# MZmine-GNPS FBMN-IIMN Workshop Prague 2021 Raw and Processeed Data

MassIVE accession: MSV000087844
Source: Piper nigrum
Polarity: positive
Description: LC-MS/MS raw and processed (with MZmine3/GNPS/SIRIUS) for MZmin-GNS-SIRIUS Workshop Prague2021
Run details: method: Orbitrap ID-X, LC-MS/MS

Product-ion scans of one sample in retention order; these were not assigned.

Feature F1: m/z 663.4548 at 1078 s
327.0778: 0.04
383.1409: 0.18
439.2035: 0.56
495.2659: 1.00
551.3284: 0.11
663.4646: 0.04

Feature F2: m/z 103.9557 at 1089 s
58.0652: 0.24
60.0809: 1.00
62.9291: 0.37
80.8855: 0.04

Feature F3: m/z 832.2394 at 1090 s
91.0573: 0.28
114.0732: 0.06
149.0448: 0.59
167.0555: 0.26
221.0844: 0.59
225.0431: 0.35
227.0223: 0.08
239.0950: 0.45
268.9784: 0.24
281.0513: 0.46
283.0308: 0.08
285.0096: 0.83
299.0616: 1.00
303.0202: 0.06
324.9855: 0.06
341.0177: 0.17
344.9756: 0.32
355.0689: 0.81
359.0274: 0.43
400.9832: 0.09
415.0365: 0.12
418.9937: 0.21

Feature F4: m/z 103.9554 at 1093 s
58.0649: 0.23
59.0725: 0.07
60.0805: 1.00
62.9287: 0.79

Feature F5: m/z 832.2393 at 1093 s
91.0572: 0.26
114.0732: 0.07
149.0447: 0.57
167.0554: 0.26
221.0845: 0.62
225.0431: 0.36
227.0221: 0.09
239.0950: 0.50
268.9783: 0.21
281.0516: 0.47
283.0307: 0.08
285.0099: 0.80
299.0618: 1.00
303.0201: 0.08
324.9863: 0.06
341.0182: 0.17
344.9759: 0.36
355.0695: 0.82
359.0280: 0.48
400.9849: 0.08
415.0367: 0.14
418.9949: 0.23

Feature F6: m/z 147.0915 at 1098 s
64.9269: 1.00
105.9534: 0.11
123.9640: 0.17
147.0914: 0.02

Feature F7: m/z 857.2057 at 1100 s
104.0809: 0.06
127.9976: 0.07
152.8837: 0.08
531.6044: 0.11
857.2074: 1.00

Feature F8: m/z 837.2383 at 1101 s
91.0572: 0.56
149.0443: 1.00
151.0412: 0.63
167.0550: 0.45
225.0436: 0.54
227.0420: 0.47
239.0962: 0.77
285.0067: 0.48
286.0081: 0.70
287.0073: 0.87
299.0601: 0.69
300.0605: 0.55
301.0613: 0.95
314.1912: 0.37
356.0662: 0.49
357.0688: 0.67
358.0641: 0.55
362.0250: 0.77
407.8827: 0.38
456.6818: 0.41
581.2386: 0.75
720.4590: 0.42

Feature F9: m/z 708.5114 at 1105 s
383.1468: 0.05
439.2099: 0.29
495.1887: 0.03
495.2726: 1.00
551.3365: 0.31
607.3987: 0.05
708.5037: 0.08

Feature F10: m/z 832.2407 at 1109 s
91.0576: 0.23
149.0455: 0.57
167.0564: 0.27
221.0858: 0.60
225.0443: 0.33
227.0234: 0.06
239.0967: 0.47
268.9798: 0.17
281.0531: 0.38
283.0328: 0.08
285.0118: 0.77
299.0639: 1.00
303.0216: 0.06
326.9670: 0.05
341.0209: 0.18
344.9785: 0.32
355.0718: 0.80
359.0299: 0.43
364.9245: 0.06
400.9872: 0.08
415.0417: 0.13
418.9979: 0.20

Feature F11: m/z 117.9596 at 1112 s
58.0652: 1.00
59.0731: 0.67
59.9304: 0.06
76.9331: 0.14
94.9438: 0.07

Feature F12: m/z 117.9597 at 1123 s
58.0649: 1.00
59.0727: 0.65
59.9300: 0.09
72.9368: 0.03
76.9326: 0.22
94.9431: 0.12

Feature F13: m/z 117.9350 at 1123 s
58.0649: 1.00
59.0727: 0.65
59.9300: 0.10
72.9368: 0.03
76.9326: 0.25
94.9432: 0.13

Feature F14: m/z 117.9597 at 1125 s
58.0648: 1.00
59.0727: 0.68
59.9299: 0.10
72.9368: 0.02
76.9326: 0.24
94.9431: 0.13

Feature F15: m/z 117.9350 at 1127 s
58.0649: 1.00
59.0727: 0.68
59.9299: 0.12
72.9368: 0.03
76.9326: 0.28
94.9432: 0.14

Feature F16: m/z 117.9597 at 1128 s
58.0648: 1.00
59.0726: 0.67
59.9299: 0.11
72.9367: 0.02
76.9325: 0.25
94.9430: 0.12

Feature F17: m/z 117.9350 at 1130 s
58.0649: 1.00
59.0727: 0.70
59.9300: 0.13
72.9368: 0.02
76.9326: 0.30
94.9432: 0.15

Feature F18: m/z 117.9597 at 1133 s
58.0649: 1.00
59.0727: 0.67
59.9300: 0.11
72.9368: 0.03
76.9327: 0.24
94.9432: 0.14

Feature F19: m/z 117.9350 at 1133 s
57.9346: 0.02
58.0649: 1.00
59.0727: 0.67
59.9300: 0.14
72.9368: 0.03
76.9326: 0.30
94.9432: 0.16

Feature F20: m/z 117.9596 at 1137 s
58.0648: 1.00
59.0727: 0.67
59.9299: 0.12
72.9368: 0.02
76.9326: 0.26
94.9431: 0.13

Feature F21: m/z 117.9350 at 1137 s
57.9346: 0.02
58.0649: 1.00
59.0727: 0.65
59.9300: 0.11
72.9368: 0.03
76.9326: 0.29
94.9432: 0.15

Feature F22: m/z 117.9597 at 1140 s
57.9346: 0.02
58.0649: 1.00
59.0728: 0.66
59.9300: 0.11
72.9369: 0.02
76.9327: 0.26
94.9433: 0.13

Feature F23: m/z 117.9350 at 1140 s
57.9346: 0.02
58.0649: 1.00
59.0727: 0.65
59.9300: 0.12
72.9368: 0.03
76.9327: 0.30
94.9432: 0.16

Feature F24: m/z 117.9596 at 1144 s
58.0649: 1.00
59.0727: 0.68
59.9300: 0.10
72.9368: 0.02
76.9327: 0.22
94.9432: 0.12

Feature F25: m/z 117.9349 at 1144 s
57.9346: 0.02
58.0649: 1.00
59.0727: 0.70
59.9300: 0.12
72.9368: 0.02
76.9326: 0.28
94.9432: 0.13

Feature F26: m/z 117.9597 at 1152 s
58.0648: 1.00
59.0727: 0.65
59.9300: 0.09
76.9326: 0.20
94.9431: 0.10

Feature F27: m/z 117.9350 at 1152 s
58.0649: 1.00
59.0727: 0.67
59.9300: 0.10
72.9368: 0.02
76.9326: 0.23
94.9432: 0.12

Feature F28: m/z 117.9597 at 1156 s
58.0649: 1.00
59.0727: 0.68
59.9300: 0.09
72.9368: 0.02
76.9327: 0.19
94.9432: 0.10
